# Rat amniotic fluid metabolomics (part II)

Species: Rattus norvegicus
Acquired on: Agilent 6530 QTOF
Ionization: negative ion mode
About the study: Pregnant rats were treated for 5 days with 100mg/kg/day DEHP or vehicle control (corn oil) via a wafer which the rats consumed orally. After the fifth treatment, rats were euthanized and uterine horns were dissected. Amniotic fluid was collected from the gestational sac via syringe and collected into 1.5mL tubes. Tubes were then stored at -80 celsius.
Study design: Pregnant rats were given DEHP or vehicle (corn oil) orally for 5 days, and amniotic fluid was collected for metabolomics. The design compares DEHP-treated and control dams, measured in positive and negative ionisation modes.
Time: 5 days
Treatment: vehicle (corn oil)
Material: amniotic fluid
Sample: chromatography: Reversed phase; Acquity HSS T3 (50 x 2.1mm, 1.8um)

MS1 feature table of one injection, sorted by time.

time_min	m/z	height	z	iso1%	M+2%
19.64	361.202	9.9e2	-	-	-
19.64	175.074	9.0e2	-	-	-
19.64	885.552	8.4e2	1	44	-
19.64	118.929	8.1e2	-	-	-
19.65	523.327	3.2e3	1	34	-
19.65	513.297	1.5e3	-	-	-
19.65	136.893	1.0e3	-	-	-
19.68	378.918	1.7e3	-	-	-
19.68	136.889	1.3e3	-	-	-
19.69	221.841	1.1e3	-	-	-
19.69	187.873	8.9e2	-	-	-
19.69	281.128	8.8e2	-	-	-
19.69	154.986	1.2e3	-	-	-
19.69	294.884	8.2e2	-	-	-
19.71	225.066	2.3e3	-	-	-
19.71	170.942	9.2e2	-	-	-
19.72	329.851	9.9e2	-	-	-
19.73	203.885	9.7e2	-	-	-
19.73	180.899	8.8e2	-	-	-
19.74	267.849	1.2e3	-	-	-
19.74	136.894	1.1e3	-	-	-
19.74	269.839	1.1e3	-	-	-
19.74	134.891	2.6e3	-	-	-
19.74	205.840	2.1e3	-	-	-
19.77	146.931	1.0e3	-	-	-
19.77	154.999	1.0e3	-	-	-
19.78	170.873	9.1e2	-	-	-
19.78	279.612	8.9e2	-	-	-
19.79	269.841	9.9e2	-	-	-
19.79	161.045	8.4e2	-	-	-
19.79	239.082	1.3e3	-	-	-
19.80	235.924	9.7e2	-	-	-
19.81	166.924	2.3e3	-	-	-
19.81	300.903	1.3e3	-	-	-
19.81	146.935	1.3e3	-	-	-
19.81	207.930	8.4e2	-	-	-
19.83	433.257	1.1e3	-	-	-
19.83	407.137	9.8e2	-	-	-
19.84	345.169	1.9e3	1	20	-
19.84	229.181	1.1e3	-	-	-
19.86	290.035	1.1e3	-	-	-
19.86	171.137	9.8e2	-	-	-
19.87	300.067	1.2e3	-	-	-
19.88	604.201	2.6e3	1	38	78
19.88	651.482	1.4e3	1	44	-
19.88	271.065	9.7e2	-	-	-
19.88	642.175	9.4e2	-	-	-
19.89	624.259	1.6e3	1	57	-
19.89	132.942	1.4e3	-	-	-
19.89	614.232	1.3e3	1	44	43
19.89	640.177	1.1e3	-	-	-
19.89	516.517	1.0e3	-	-	-
19.89	369.083	8.6e2	-	-	-
19.89	134.893	3.2e3	-	-	-
19.89	611.290	2.5e3	1	49	20
19.89	134.863	1.8e3	-	-	-
19.89	591.321	9.7e2	-	-	-
19.90	542.333	1.6e3	1	43	-
19.90	136.890	1.3e3	-	-	-
19.92	154.994	1.2e3	-	-	-
19.92	178.958	9.7e2	-	-	-
19.94	170.871	1.1e3	-	-	-
19.94	269.837	8.9e2	-	-	-
19.94	172.868	8.7e2	-	-	-
19.96	377.271	1.0e3	-	-	-
19.96	178.962	8.3e2	-	-	-
19.97	446.905	9.3e2	-	-	-
19.98	207.933	1.0e3	-	-	-
19.99	265.852	1.3e3	-	-	-
19.99	329.852	8.7e2	-	-	-
19.99	201.889	1.6e3	-	-	-
19.99	255.820	1.3e3	-	-	-
19.99	154.988	1.1e3	-	-	-
20.01	257.820	1.4e3	-	-	-
20.01	288.620	1.2e3	-	-	-
20.01	176.957	8.4e2	-	-	-
20.01	239.905	8.3e2	-	-	-
20.02	279.867	1.4e3	-	-	-
20.02	217.865	1.1e3	-	-	-
20.02	329.848	8.6e2	-	-	-
20.04	175.958	1.3e3	-	-	-
20.05	219.846	1.5e3	-	-	-
20.06	443.169	9.5e2	-	-	-
20.08	248.961	2.2e3	-	-	-
20.08	293.177	1.1e3	-	-	-
20.08	92.928	1.0e3	-	-	-
20.09	115.921	8.1e2	-	-	-
20.09	277.148	3.5e3	1	23	-
20.09	247.169	1.7e3	-	-	-
20.09	207.930	8.8e2	-	-	-
20.10	234.911	9.1e2	-	-	-
20.11	779.365	2.6e3	1	47	-
20.11	275.165	1.8e3	1	25	-
20.11	229.180	9.4e2	-	-	-
20.12	769.340	1.7e3	1	43	49
20.13	281.862	1.2e3	-	-	-
20.14	440.890	1.0e3	-	-	-
20.14	281.124	9.6e2	-	-	-
20.14	271.835	9.3e2	-	-	-
20.14	154.988	1.2e3	-	-	-
